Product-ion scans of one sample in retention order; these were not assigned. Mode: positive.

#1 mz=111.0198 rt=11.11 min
dominant, above 20% of base peak: 111.0225	109.0173	106.0145	100.0114	97.0086	88.0026

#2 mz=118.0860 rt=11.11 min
dominant, above 20% of base peak: 118.0852	116.9705
intermediate, 5-20%: 117.2574	117.0996

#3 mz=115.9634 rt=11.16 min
dominant, above 20% of base peak: 115.9627	74.9366
intermediate, 5-20%: 92.9453	76.9321

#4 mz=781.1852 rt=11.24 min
dominant, above 20% of base peak: 781.1923	284.8152	184.8896	184.0644
intermediate, 5-20%: 763.0124	741.1821	730.9534	692.4048	644.5672	629.0140	603.6606	599.5143	574.8900	537.8047	514.6576	507.2422	492.7974	456.7068	455.7523	445.1233	434.7144	404.7603	379.2029	356.0690	354.8367	346.7884	342.7717	312.8458	306.8984	287.0073	268.8227	257.0769	242.8434	242.1365	236.9068	147.0151

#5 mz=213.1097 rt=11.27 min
dominant, above 20% of base peak: 213.1112
intermediate, 5-20%: 129.0459

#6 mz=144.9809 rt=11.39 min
dominant, above 20% of base peak: 144.9818	121.9665
intermediate, 5-20%: 131.9610	122.9675	118.9654	117.9845	99.9512	86.0555	85.0392
minor, below 5%: 135.9915	121.9402

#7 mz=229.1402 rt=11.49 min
dominant, above 20% of base peak: 229.1420
intermediate, 5-20%: 184.0900	163.9658	148.0870	129.9677	121.9722
minor, below 5%: 145.9472	142.9833	140.9529	137.9852	119.9689

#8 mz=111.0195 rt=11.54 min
dominant, above 20% of base peak: 109.0175	97.0092	88.0027
intermediate, 5-20%: 100.0122	98.0045	96.0102	93.0469	89.0022
minor, below 5%: 108.9949

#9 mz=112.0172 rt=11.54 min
dominant, above 20% of base peak: 110.0132	109.0172	107.0128	106.0148	100.0142	98.0048	97.0082	89.0024	88.0030
intermediate, 5-20%: 106.1442	103.9474	99.9953	83.0535	79.9962
minor, below 5%: 78.9968

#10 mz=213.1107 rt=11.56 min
dominant, above 20% of base peak: 213.1137
intermediate, 5-20%: 197.1005	121.0263

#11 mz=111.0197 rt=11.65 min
dominant, above 20% of base peak: 111.0199	109.0184	106.0134	100.0114	97.0083	88.0047
intermediate, 5-20%: 98.8629	98.0112	97.1188	96.9924	96.0109	89.0037	87.0066	79.9958

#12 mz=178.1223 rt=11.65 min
dominant, above 20% of base peak: 178.1238
intermediate, 5-20%: 161.1079	159.0940	155.9315	151.0084	137.0813	135.9255	135.0885	123.0745	119.0467	91.0542

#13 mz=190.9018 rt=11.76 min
dominant, above 20% of base peak: 190.8990	185.9671	167.9612	166.0962	152.9455	150.0843	150.0606	148.0835	147.0110	124.0412	84.0442	80.9485
intermediate, 5-20%: 172.8997	151.1107

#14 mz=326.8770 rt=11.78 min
dominant, above 20% of base peak: 261.8997	233.9025	220.8758	158.9638	90.9773
intermediate, 5-20%: 325.2733	325.1453	308.1493	304.9189	303.9120	286.9649	286.9046	285.2806	284.9006	284.8067	284.2848	283.1225	280.2630	279.8686	267.0594	262.8946	258.1310	252.0923	243.8852	234.9057	230.8916	230.8728	229.8914	216.9162	210.8835	208.9118	202.8907	200.0853	194.8669	158.9405

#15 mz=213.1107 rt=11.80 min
dominant, above 20% of base peak: 213.1109
intermediate, 5-20%: 195.1337	157.0658	84.0444

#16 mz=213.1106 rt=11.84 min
dominant, above 20% of base peak: 213.1116
intermediate, 5-20%: 198.0862	183.1522	167.0485	132.0633	116.0477	89.8973
minor, below 5%: 208.9422

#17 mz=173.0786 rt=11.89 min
dominant, above 20% of base peak: 173.0777
intermediate, 5-20%: 130.0850	113.0690	90.9760

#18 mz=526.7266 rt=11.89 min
dominant, above 20% of base peak: 217.0868	208.9170	190.9015	184.8901
intermediate, 5-20%: 524.6097	524.3417	442.8627	402.7380	392.7943	388.2568	388.1536	388.1250	359.8083	351.8271	341.1978	331.9130	320.7609	315.9701	307.0868	287.8143	270.9688	266.7689	242.8453	220.9515	216.9219	191.8940	191.1614	191.0289	165.9269	145.1743	129.0483

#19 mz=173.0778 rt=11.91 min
dominant, above 20% of base peak: 173.0770
intermediate, 5-20%: 146.0848	130.0562	116.0509

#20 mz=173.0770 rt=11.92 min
dominant, above 20% of base peak: 173.0768
intermediate, 5-20%: 144.0821	130.0617	130.0359	114.0719	114.0566
minor, below 5%: 130.9303

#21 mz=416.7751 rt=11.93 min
dominant, above 20% of base peak: 190.9014	80.9466
intermediate, 5-20%: 415.2705	414.2527	382.8529	381.0612	372.7208	355.2092	352.8028	324.1948	304.9259	303.7907	299.1208	297.1625	290.9355	284.8220	253.8825	251.9838	250.8914	248.8626	247.1055	245.8426	244.8336	219.0297	208.9189	187.0906	184.8829	182.9569	179.9841	148.9283	142.9389

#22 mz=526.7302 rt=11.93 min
dominant, above 20% of base peak: 226.9509	190.9022	184.8881
intermediate, 5-20%: 524.3726	519.7398	507.0700	501.9822	488.7930	468.0751	460.7514	458.7867	410.7790	406.2064	388.8881	385.8189	370.8326	359.8259	357.8178	352.7924	342.7891	303.8188	301.0409	298.9667	285.8362	283.2702	252.8691	226.9018	210.9160	208.9137	200.8622	196.9372	188.9072	162.9980	158.9629	146.9119	80.9466

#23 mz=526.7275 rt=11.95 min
dominant, above 20% of base peak: 191.9074	190.9012
intermediate, 5-20%: 524.9339	507.9877	484.6837	481.7448	471.3219	456.9342	441.7835	388.8487	381.8060	364.7137	362.9220	357.0220	350.0275	346.7839	341.2100	328.8584	303.1508	298.9911	297.8980	286.8118	252.8748	247.0512	232.8953	209.9115	208.9141	188.9118	185.8872	184.8906	175.9547	170.9634	158.0278	150.9312	133.0824	80.9461

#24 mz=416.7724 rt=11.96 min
dominant, above 20% of base peak: 302.8058	248.8668	190.9034	80.9485
intermediate, 5-20%: 376.9989	372.3226	368.7890	366.0573	357.1001	351.9983	350.7997	347.0234	323.2045	320.3129	310.8403	292.9375	291.1941	284.8109	262.8611	250.9953	250.7534	247.2340	246.0942	238.8790	230.9863	220.8595	213.1409	206.8939	190.0447	186.8855	184.8900	180.8714	162.9033	154.0799	90.9774

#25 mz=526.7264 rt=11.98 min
dominant, above 20% of base peak: 226.9546	208.9146	190.9017	184.8900
intermediate, 5-20%: 524.3532	503.9559	435.7979	433.9243	431.9619	421.0222	403.9075	394.0020	391.6505	386.2795	372.8594	359.8617	358.8143	356.1214	337.2621	337.2357	330.7982	312.2953	310.8300	284.8126	278.8648	258.8265	256.8163	242.9343	207.9040	198.8721	191.9072	165.9489	153.8318	137.0343	90.9751	80.9437

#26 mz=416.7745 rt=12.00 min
dominant, above 20% of base peak: 82.9454	80.9474
intermediate, 5-20%: 415.1899	398.1108	375.7902	372.8125	370.7899	359.1644	350.0854	347.8793	332.8342	320.0810	310.1283	310.0792	300.8049	286.8145	248.8608	245.8712	242.8574	241.8643	226.9418	221.9528	218.9081	218.0737	217.1102	216.9210	213.1080	208.9125	190.8918	189.0466	162.9974	162.9051	140.0716	107.9696	90.9752
minor, below 5%: 380.7444

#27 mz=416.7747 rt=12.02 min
dominant, above 20% of base peak: 190.8975	82.9468	80.9464
intermediate, 5-20%: 414.2903	393.0595	379.8666	376.9980	370.7773	348.8286	336.9642	334.8286	306.8880	290.9915	288.9499	269.1259	267.0103	264.8688	260.8553	258.8842	249.8518	248.8572	231.9765	226.1108	218.9214	217.1014	214.0441	184.8933	169.0409	128.9554	108.0443	90.9758

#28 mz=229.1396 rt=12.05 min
dominant, above 20% of base peak: 229.1401	184.8904
intermediate, 5-20%: 211.1095	163.9635	148.0901	119.9746
minor, below 5%: 203.1282	186.9790	186.9473	182.8896	181.9788	173.9740	172.0885	169.9155	165.9595	148.9339	137.9867	130.9679	120.9776	80.9490

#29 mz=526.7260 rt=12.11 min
dominant, above 20% of base peak: 190.9004	80.9480
intermediate, 5-20%: 484.1451	447.0169	446.7020	436.7939	414.7570	410.7537	399.7993	388.8774	362.7532	362.0200	360.8271	360.7387	358.8096	343.7762	342.7760	335.8960	324.8088	317.0444	315.0849	304.1067	290.9415	288.8370	273.0726	270.0317	253.8690	243.2363	221.8032	209.9126	198.8597	192.9012	184.8903	168.0370	162.9908	151.9078

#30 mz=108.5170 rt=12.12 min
dominant, above 20% of base peak: 98.0136

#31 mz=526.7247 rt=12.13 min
dominant, above 20% of base peak: 191.8964	190.9029
intermediate, 5-20%: 524.8306	524.5790	456.8255	446.7141	402.9523	385.9738	369.7903	362.9346	361.0164	360.0686	357.1547	355.9035	354.7993	343.8205	342.7848	324.8144	314.8677	314.8198	302.8213	300.1023	273.8860	244.8412	240.9042	226.9518	216.9162	208.9099	200.9501	184.8878	165.9223	158.9473	146.9130	107.9644	96.9226	80.9463

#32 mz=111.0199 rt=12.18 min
dominant, above 20% of base peak: 109.0197	106.0122	101.0113	97.0096	88.0032
intermediate, 5-20%: 108.9939	106.9308	102.0161	100.9489	100.0084	88.9969

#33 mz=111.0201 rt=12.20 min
dominant, above 20% of base peak: 109.0150	97.0093	88.0030	78.9983
intermediate, 5-20%: 108.9308	106.0571	106.0132	100.0157

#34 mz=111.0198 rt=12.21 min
dominant, above 20% of base peak: 109.0178	106.0150	98.0099	97.0092	89.0015	88.0052
intermediate, 5-20%: 107.0023	100.0050	78.9966

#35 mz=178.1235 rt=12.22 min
dominant, above 20% of base peak: 178.1202	119.0484
intermediate, 5-20%: 161.1080	153.9352	135.9253	104.9902
minor, below 5%: 136.0824

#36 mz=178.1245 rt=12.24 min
dominant, above 20% of base peak: 178.1221
intermediate, 5-20%: 155.9275	137.0727	119.0296	103.0660
minor, below 5%: 153.9359	91.0513

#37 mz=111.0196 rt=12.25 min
dominant, above 20% of base peak: 100.0124	97.0087
intermediate, 5-20%: 109.0127	106.0075	99.1152	88.0072

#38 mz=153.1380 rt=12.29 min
dominant, above 20% of base peak: 153.1387
intermediate, 5-20%: 133.9737	124.0738	120.0231	111.0516	96.0800

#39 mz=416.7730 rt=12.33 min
dominant, above 20% of base peak: 248.8569	190.9051	184.8850	107.9636	80.9470
intermediate, 5-20%: 415.0232	414.9763	414.3591	378.9722	377.2252	373.9984	372.8839	320.8022	300.8170	282.1340	271.1141	250.8658	249.9318	249.8441	228.8375	224.8785	188.9039	185.8875	180.0769	98.9143	90.9755	82.9439

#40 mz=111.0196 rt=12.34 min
dominant, above 20% of base peak: 109.0190	106.0152	97.0079
intermediate, 5-20%: 107.0125	100.0097	94.0664	88.9996	88.0037

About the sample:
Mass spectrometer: maXis
Run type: blank
Title: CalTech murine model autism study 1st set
